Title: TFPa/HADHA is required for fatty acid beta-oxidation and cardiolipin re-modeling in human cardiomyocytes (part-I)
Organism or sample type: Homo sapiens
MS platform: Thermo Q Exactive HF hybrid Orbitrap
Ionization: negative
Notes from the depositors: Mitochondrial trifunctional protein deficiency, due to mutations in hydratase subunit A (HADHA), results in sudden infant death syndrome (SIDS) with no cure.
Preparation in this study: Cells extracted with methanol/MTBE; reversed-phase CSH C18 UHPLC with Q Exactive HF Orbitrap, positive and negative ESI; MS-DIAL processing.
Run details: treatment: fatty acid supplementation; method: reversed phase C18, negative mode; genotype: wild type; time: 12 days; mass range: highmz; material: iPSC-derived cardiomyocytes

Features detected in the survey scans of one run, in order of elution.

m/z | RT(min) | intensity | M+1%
1490.352 | 8.30 | 5.3e4 | 63
1460.338 | 8.30 | 5.3e4 | -
1393.914 | 8.31 | 5.0e4 | -
1294.869 | 8.31 | 4.3e4 | -
1269.856 | 8.32 | 2.6e4 | -
1295.873 | 8.33 | 3.5e4 | 44
1394.918 | 8.34 | 4.1e4 | -
1268.853 | 8.34 | 3.5e4 | -
1685.990 | 8.35 | 4.2e4 | -
1479.891 | 8.35 | 2.6e4 | -
1500.221 | 8.35 | 1.7e4 | 98
1603.982 | 8.37 | 1.3e5 | 76
1461.984 | 8.37 | 1.0e5 | 89
1606.962 | 8.37 | 8.9e4 | 90
1583.944 | 8.37 | 5.8e4 | -
1543.958 | 8.37 | 5.0e4 | 100
1679.972 | 8.37 | 4.3e4 | -
1483.962 | 8.37 | 4.0e4 | 92
1686.995 | 8.37 | 3.8e4 | -
1590.968 | 8.37 | 3.7e4 | 50
1585.969 | 8.37 | 3.5e4 | -
1477.891 | 8.37 | 3.2e4 | 95
1441.915 | 8.37 | 2.4e4 | 87
1688.959 | 8.37 | 2.2e4 | 62
1701.948 | 8.37 | 2.1e4 | -
1720.906 | 8.37 | 2.1e4 | -
1697.863 | 8.37 | 2.0e4 | 60
1664.930 | 8.37 | 3.1e4 | -
1656.937 | 8.37 | 2.3e4 | -
1743.935 | 8.37 | 1.8e4 | -
1598.972 | 8.37 | 4.6e4 | -
1661.962 | 8.38 | 4.2e4 | -
1475.156 | 8.38 | 2.6e4 | -
1647.966 | 8.38 | 2.2e4 | -
1707.935 | 8.38 | 1.8e4 | -
1566.958 | 8.38 | 1.7e4 | -
1645.954 | 8.38 | 4.5e4 | -
1666.934 | 8.38 | 2.6e4 | -
1594.938 | 8.38 | 2.5e4 | -
1718.928 | 8.38 | 1.9e4 | -
1741.961 | 8.38 | 1.8e4 | -
1584.962 | 8.39 | 4.8e4 | -
1676.941 | 8.39 | 2.6e4 | -
1671.954 | 8.39 | 2.2e4 | 97
1744.939 | 8.39 | 2.2e4 | 79
1547.896 | 8.39 | 2.1e4 | -
1654.957 | 8.39 | 5.6e4 | -
1589.957 | 8.39 | 3.7e4 | -
1625.963 | 8.39 | 2.9e4 | -
1561.865 | 8.39 | 2.5e4 | 89
1485.947 | 8.39 | 2.4e4 | -
1591.944 | 8.39 | 2.1e4 | -
1736.955 | 8.39 | 1.8e4 | 88
1559.959 | 8.39 | 6.6e4 | -
1475.204 | 8.39 | 4.1e4 | -
1665.930 | 8.39 | 3.6e4 | -
1668.926 | 8.39 | 2.3e4 | 68
1681.953 | 8.39 | 2.2e4 | -
1339.340 | 8.39 | 2.0e4 | -
1622.997 | 8.39 | 2.0e4 | -
1536.947 | 8.39 | 2.0e4 | -
1728.957 | 8.39 | 1.9e4 | -
1517.945 | 8.40 | 9.4e4 | 97
1663.943 | 8.40 | 4.4e4 | -
1626.939 | 8.40 | 2.3e4 | -
1350.358 | 8.40 | 1.8e4 | 108
1595.934 | 8.40 | 5.5e4 | 95
1429.977 | 8.40 | 2.8e4 | -
1571.953 | 8.40 | 1.3e5 | 78
1563.955 | 8.40 | 8.3e4 | 95
1609.960 | 8.40 | 8.2e4 | 79
1659.973 | 8.40 | 7.3e4 | 89
1646.960 | 8.40 | 4.8e4 | -
1474.201 | 8.40 | 4.6e4 | -
1337.343 | 8.40 | 3.9e4 | 74
1677.938 | 8.40 | 3.6e4 | 80
1722.929 | 8.40 | 2.7e4 | -
1727.954 | 8.40 | 2.7e4 | -
1667.927 | 8.40 | 2.7e4 | -
1713.932 | 8.40 | 2.0e4 | -
1513.934 | 8.41 | 1.0e5 | 100
1549.004 | 8.41 | 5.2e4 | -
1512.944 | 8.41 | 4.6e4 | -
1425.177 | 8.41 | 4.0e4 | -
1510.945 | 8.41 | 3.7e4 | -
1593.933 | 8.41 | 3.4e4 | -
1601.949 | 8.41 | 3.4e4 | -
1335.343 | 8.41 | 3.0e4 | 119
1627.943 | 8.41 | 2.7e4 | -
1682.959 | 8.41 | 2.3e4 | -
1467.929 | 8.41 | 1.1e5 | -
1653.954 | 8.41 | 5.5e4 | -
1586.906 | 8.41 | 3.8e4 | 89
1480.981 | 8.41 | 2.5e4 | -
1508.938 | 8.42 | 7.3e4 | -
1549.919 | 8.42 | 6.3e4 | -
1640.922 | 8.42 | 5.2e4 | 56
1588.883 | 8.42 | 4.9e4 | 77
1691.944 | 8.42 | 3.0e4 | -
1694.917 | 8.42 | 2.6e4 | -
